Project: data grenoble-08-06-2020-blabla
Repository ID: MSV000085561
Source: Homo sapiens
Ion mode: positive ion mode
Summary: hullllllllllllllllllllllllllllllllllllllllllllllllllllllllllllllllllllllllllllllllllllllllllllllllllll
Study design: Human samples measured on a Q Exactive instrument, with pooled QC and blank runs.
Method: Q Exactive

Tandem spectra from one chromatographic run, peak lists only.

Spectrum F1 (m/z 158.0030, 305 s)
mz,intensity
78.998,12
97.008,43
106.992,25
112.112,5
125.003,100
148.018,6

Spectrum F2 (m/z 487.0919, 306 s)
mz,intensity
94.066,4
122.060,4
123.068,3
185.052,11
198.061,4
289.065,3
292.089,5
301.065,3
302.073,8
304.089,75
306.105,4
316.089,16
320.084,30
334.100,2
335.108,3
366.071,14
487.091,100

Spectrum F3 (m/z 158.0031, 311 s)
mz,intensity
78.998,11
97.008,42
106.992,27
112.112,5
125.003,100
148.018,8

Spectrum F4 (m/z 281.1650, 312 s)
mz,intensity
58.066,4
60.082,91
117.058,4
143.073,4
152.026,11
178.042,3
180.021,100
222.031,71
281.164,24

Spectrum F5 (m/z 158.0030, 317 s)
mz,intensity
78.998,11
97.008,43
106.992,26
112.112,4
125.003,100
148.018,9

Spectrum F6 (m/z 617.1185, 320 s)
mz,intensity
94.066,3
122.060,3
123.068,4
185.052,12
198.060,4
289.066,4
292.089,5
302.073,8
304.089,80
306.105,4
316.089,15
320.084,28
334.100,3
335.106,3
366.072,15
617.117,100

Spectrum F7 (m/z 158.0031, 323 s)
mz,intensity
78.998,11
97.008,42
106.992,27
112.112,4
120.024,3
125.003,100
130.008,3
148.018,9

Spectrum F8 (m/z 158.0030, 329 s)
mz,intensity
78.998,11
97.008,43
106.992,25
112.112,4
120.024,4
125.003,100
130.008,4
148.018,11

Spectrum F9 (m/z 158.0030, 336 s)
mz,intensity
78.998,12
97.008,42
106.992,25
112.112,4
120.024,3
125.003,100
130.008,4
148.018,11

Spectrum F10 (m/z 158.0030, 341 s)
mz,intensity
78.998,12
97.008,44
106.992,25
112.112,4
120.024,4
125.003,100
130.008,3
148.018,10

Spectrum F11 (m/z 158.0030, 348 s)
mz,intensity
78.998,10
97.008,45
106.992,24
112.112,5
120.024,3
125.003,100
130.008,4
148.018,11

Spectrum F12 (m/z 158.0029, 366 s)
mz,intensity
78.998,12
97.008,43
106.992,27
112.112,4
120.024,4
125.003,100
130.008,4
148.018,12

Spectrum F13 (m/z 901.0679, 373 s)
mz,intensity
92.050,5
122.060,4
184.043,4
206.024,6
290.090,16
304.089,20
316.089,4
320.084,7
335.108,3
338.091,6
358.097,7
366.072,63
422.056,5
501.998,100
901.068,10

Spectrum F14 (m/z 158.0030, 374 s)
mz,intensity
78.998,11
97.008,44
106.992,27
112.112,4
120.024,4
125.003,100
130.008,4
148.018,12

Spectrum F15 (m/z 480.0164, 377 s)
mz,intensity
122.060,7
138.055,48
153.078,8
154.032,3
169.019,5
184.043,89
185.052,9
289.067,3
292.089,5
302.073,7
304.089,48
316.089,11
320.083,20
335.108,4
400.059,100
480.016,15

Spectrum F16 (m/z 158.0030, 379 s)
mz,intensity
78.998,9
97.008,40
106.992,24
112.076,3
112.112,5
120.024,4
125.003,100
130.008,5
148.019,12

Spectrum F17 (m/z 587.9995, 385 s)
mz,intensity
81.071,3
85.029,8
131.034,4
141.018,4
174.971,100
318.926,5
351.002,5
357.278,4
358.281,16
376.930,17
394.939,7
411.966,11
587.999,46

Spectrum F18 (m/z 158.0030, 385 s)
mz,intensity
55.935,3
78.998,12
97.008,44
106.992,25
112.112,4
120.024,5
125.003,100
130.008,5
148.018,12

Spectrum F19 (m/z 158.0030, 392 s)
mz,intensity
78.998,11
97.008,43
106.992,26
112.112,4
120.024,5
125.003,100
130.008,5
148.018,14

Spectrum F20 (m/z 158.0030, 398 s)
mz,intensity
78.998,12
97.008,44
106.992,25
112.076,3
112.112,5
120.024,5
125.003,100
130.008,5
148.018,13

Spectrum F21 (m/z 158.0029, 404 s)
mz,intensity
78.998,12
97.008,43
106.992,24
112.112,4
120.024,4
125.003,100
130.008,4
148.018,13

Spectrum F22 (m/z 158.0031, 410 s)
mz,intensity
78.998,11
97.008,44
106.992,27
112.112,4
120.024,5
125.003,100
130.008,5
148.019,14

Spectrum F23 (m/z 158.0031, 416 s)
mz,intensity
78.998,12
97.008,41
106.992,25
112.112,5
120.024,5
125.003,100
130.008,5
148.019,12

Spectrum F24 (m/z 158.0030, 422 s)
mz,intensity
78.998,11
97.008,45
106.992,25
112.112,5
120.024,5
125.003,100
130.008,5
148.019,14

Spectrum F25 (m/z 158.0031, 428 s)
mz,intensity
78.998,12
97.008,44
106.992,25
112.112,5
120.024,4
125.003,100
130.008,5
148.018,14

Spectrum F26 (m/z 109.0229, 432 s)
mz,intensity
67.055,8
74.998,5
77.002,9
77.999,3
86.007,100
87.005,52
95.012,13
96.010,8
98.014,10
109.023,4

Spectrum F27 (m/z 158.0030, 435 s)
mz,intensity
55.935,4
78.998,11
97.008,42
106.992,28
112.112,4
120.024,5
125.003,100
130.008,6
148.018,14

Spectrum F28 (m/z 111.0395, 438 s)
mz,intensity
72.938,3
77.999,4
79.000,5
83.061,5
87.005,59
88.005,100
96.010,7
97.010,97
98.007,4
99.014,16
100.011,3
106.015,6

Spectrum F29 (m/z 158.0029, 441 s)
mz,intensity
55.935,3
78.998,11
97.008,43
106.992,25
112.076,3
112.112,4
120.024,5
125.003,100
130.008,5
148.018,12

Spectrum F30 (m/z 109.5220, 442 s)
mz,intensity
77.999,10
86.007,7
87.005,100
96.010,15

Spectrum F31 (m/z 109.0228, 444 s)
mz,intensity
67.055,6
74.998,5
77.002,7
77.999,7
86.007,100
87.005,67
95.012,13
96.010,9
98.014,12
109.023,5

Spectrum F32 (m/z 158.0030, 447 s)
mz,intensity
55.935,4
78.998,11
97.008,48
106.992,26
112.112,5
120.024,6
125.003,100
130.008,6
148.018,14

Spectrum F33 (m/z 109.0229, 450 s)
mz,intensity
67.055,6
74.998,5
77.002,7
77.999,5
86.007,100
87.005,60
95.012,13
96.010,8
98.014,13
109.023,6

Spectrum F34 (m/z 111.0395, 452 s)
mz,intensity
72.938,3
77.999,7
79.000,4
83.061,4
87.005,67
88.005,100
89.002,4
96.010,9
97.010,92
99.014,18
100.012,4
106.015,6

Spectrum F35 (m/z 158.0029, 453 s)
mz,intensity
55.935,4
78.998,11
97.008,45
106.992,26
112.112,4
120.024,5
125.003,100
130.008,6
148.018,14

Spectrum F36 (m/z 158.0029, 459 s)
mz,intensity
55.935,3
78.998,10
97.008,44
106.992,26
112.113,4
120.024,5
125.003,100
130.008,6
148.018,15

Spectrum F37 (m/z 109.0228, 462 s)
mz,intensity
74.998,4
77.002,8
77.999,3
86.007,100
87.005,43
95.012,12
96.010,6
98.014,10
109.023,4

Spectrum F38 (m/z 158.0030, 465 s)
mz,intensity
55.935,3
78.998,10
97.008,43
102.092,8
106.992,23
112.112,4
120.024,5
125.003,100
130.008,5
148.018,14

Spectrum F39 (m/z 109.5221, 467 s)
mz,intensity
77.999,7
86.007,7
87.005,100
96.010,13

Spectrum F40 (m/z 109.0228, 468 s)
mz,intensity
77.002,8
77.999,5
86.007,100
87.005,69
95.012,14
96.010,9
98.014,9
109.023,4

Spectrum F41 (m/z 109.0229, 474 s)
mz,intensity
67.055,4
74.998,6
77.002,8
77.999,3
86.007,100
87.005,48
95.012,17
96.010,6
98.014,8
109.023,3

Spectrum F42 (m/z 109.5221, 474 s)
mz,intensity
77.999,8
86.007,6
87.005,100
96.010,13

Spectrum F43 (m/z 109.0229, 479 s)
mz,intensity
74.998,5
77.002,8
77.999,3
86.007,100
87.005,42
95.012,14
96.010,6
98.014,9
109.023,3

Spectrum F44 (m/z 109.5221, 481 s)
mz,intensity
77.999,10
86.007,7
87.005,100
96.010,13

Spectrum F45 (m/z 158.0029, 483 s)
mz,intensity
55.935,4
78.998,10
97.008,42
106.992,27
112.076,3
112.112,6
120.024,5
125.003,100
130.008,5
148.018,14

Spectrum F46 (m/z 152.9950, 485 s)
mz,intensity
70.943,55
70.959,15
79.997,8
83.050,13
88.005,19
88.953,20
88.969,6
89.003,100
97.010,21
98.008,83
100.015,26
101.012,14
109.019,6
111.021,14
111.064,8
111.969,69
112.018,76
117.960,20
129.979,47
135.970,16
140.976,9
152.995,14

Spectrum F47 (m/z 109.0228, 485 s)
mz,intensity
70.943,3
74.998,3
77.002,8
86.007,100
87.005,43
95.012,12
96.010,6
98.014,7
109.023,4

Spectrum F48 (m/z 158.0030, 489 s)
mz,intensity
55.935,4
78.998,10
97.008,44
106.992,25
112.112,5
120.024,5
125.003,100
130.008,6
148.018,15

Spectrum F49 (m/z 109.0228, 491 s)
mz,intensity
74.998,4
77.002,10
77.999,3
86.007,100
87.005,46
95.012,13
96.010,6
98.014,7
109.023,4

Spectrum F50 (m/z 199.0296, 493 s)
mz,intensity
55.935,8
74.097,19
78.998,8
97.008,23
100.076,5
106.992,41
125.003,100
128.951,13
130.008,5
135.945,5
146.961,10
148.018,12
153.956,4
158.003,45
158.961,7
169.977,3
176.013,41
176.972,4
199.029,4

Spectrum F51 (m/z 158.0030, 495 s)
mz,intensity
55.935,4
78.998,12
97.008,46
106.992,26
112.112,5
120.024,5
125.003,100
130.008,5
148.018,15

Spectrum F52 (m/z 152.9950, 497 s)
mz,intensity
70.943,53
70.959,14
79.997,7
83.050,9
88.005,24
88.953,16
89.003,100
97.010,20
98.008,75
100.015,23
101.012,11
107.013,6
111.021,13
111.969,58
112.018,73
115.964,7
117.960,21
118.968,6
129.979,42
135.970,15
140.976,8
152.995,13

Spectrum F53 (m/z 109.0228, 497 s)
mz,intensity
74.998,4
77.002,10
77.999,4
86.007,100
87.005,60
95.012,14
96.010,8
98.014,7

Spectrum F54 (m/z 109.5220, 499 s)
mz,intensity
77.999,9
86.007,6
87.005,100
96.010,13

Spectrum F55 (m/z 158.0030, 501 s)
mz,intensity
55.935,3
78.998,10
97.008,42
106.992,25
112.112,5
120.024,5
125.003,100
130.008,5
148.018,14

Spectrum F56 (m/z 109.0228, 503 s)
mz,intensity
74.998,4
77.002,8
77.999,5
86.007,100
87.005,50
95.012,12
96.010,6
98.014,7

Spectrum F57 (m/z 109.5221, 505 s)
mz,intensity
77.999,9
86.007,6
87.005,100
96.010,14

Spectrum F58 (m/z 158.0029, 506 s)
mz,intensity
55.935,4
78.998,11
97.008,45
106.992,26
112.112,6
120.024,5
125.003,100
130.008,6
148.018,15

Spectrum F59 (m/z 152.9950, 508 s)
mz,intensity
70.943,48
70.959,14
79.997,8
83.050,9
88.005,23
88.953,14
89.003,100
97.010,19
98.008,86
100.015,34
101.012,16
107.013,6
109.020,8
111.021,14
111.969,62
112.018,81
115.964,7
117.960,20
129.979,42
135.970,15
140.976,8
152.995,12

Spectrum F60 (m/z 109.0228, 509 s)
mz,intensity
74.998,3
77.002,8
77.999,4
86.007,100
87.005,49
95.012,13
96.010,8
98.014,7
109.023,3
